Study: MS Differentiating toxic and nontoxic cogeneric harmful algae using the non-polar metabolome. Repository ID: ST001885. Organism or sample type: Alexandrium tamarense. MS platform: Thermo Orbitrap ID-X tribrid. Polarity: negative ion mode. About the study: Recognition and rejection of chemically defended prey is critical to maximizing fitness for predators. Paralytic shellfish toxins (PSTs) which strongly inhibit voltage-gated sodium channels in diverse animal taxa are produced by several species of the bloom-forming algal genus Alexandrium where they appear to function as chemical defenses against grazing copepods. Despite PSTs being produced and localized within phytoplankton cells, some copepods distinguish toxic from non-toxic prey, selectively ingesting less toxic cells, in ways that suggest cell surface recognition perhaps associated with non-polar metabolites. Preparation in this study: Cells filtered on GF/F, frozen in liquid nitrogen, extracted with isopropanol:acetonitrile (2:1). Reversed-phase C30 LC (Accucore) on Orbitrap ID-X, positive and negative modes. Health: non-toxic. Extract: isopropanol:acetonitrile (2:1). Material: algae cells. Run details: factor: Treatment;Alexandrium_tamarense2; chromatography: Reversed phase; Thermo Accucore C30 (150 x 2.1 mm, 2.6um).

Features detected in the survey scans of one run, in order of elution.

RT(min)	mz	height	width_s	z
3.91	748.484	4.9e5	3	-
3.91	972.627	4.3e5	4	1
3.91	913.586	4.0e5	10	-
3.91	700.477	2.6e5	4	1
3.91	1543.084	1.7e5	3	1
3.91	585.328	1.7e5	4	-
3.91	738.532	1.4e5	3	1
3.91	875.561	1.2e5	4	1
3.91	649.577	1.2e5	19	1
3.91	649.468	1.2e5	3	-
3.91	605.551	1.2e5	9	1
3.92	586.484	5.4e5	3	1
3.92	1092.568	4.2e5	3	1
3.92	623.562	2.6e5	4	1
3.92	481.427	2.0e5	10	1
3.92	999.498	2.0e5	3	-
3.92	635.562	1.5e5	10	1
3.92	811.475	1.3e5	3	-
3.92	551.506	1.3e5	3	-
3.93	622.460	3.0e5	4	1
3.93	669.450	2.8e5	9	1
3.93	772.558	2.3e5	3	1
3.93	746.467	2.1e5	3	1
3.93	861.517	2.0e5	3	1
3.93	1074.593	1.7e5	4	-
3.93	819.451	1.6e5	3	1
3.93	1615.128	1.5e5	3	1
3.93	695.510	1.3e5	6	-
3.93	1416.059	1.2e5	3	-
3.93	639.503	1.1e5	4	-
3.93	569.022	1.1e5	9	-
3.94	1013.514	3.5e5	6	1
3.94	1203.954	1.5e5	3	1
3.94	1403.023	1.2e5	2	-
3.95	638.500	1.7e5	5	-
3.95	1560.026	1.5e5	3	1
3.96	1632.072	4.1e5	3	1
3.96	1433.001	2.8e5	3	1
3.96	862.626	2.7e5	4	1
3.97	883.519	5.3e5	6	1
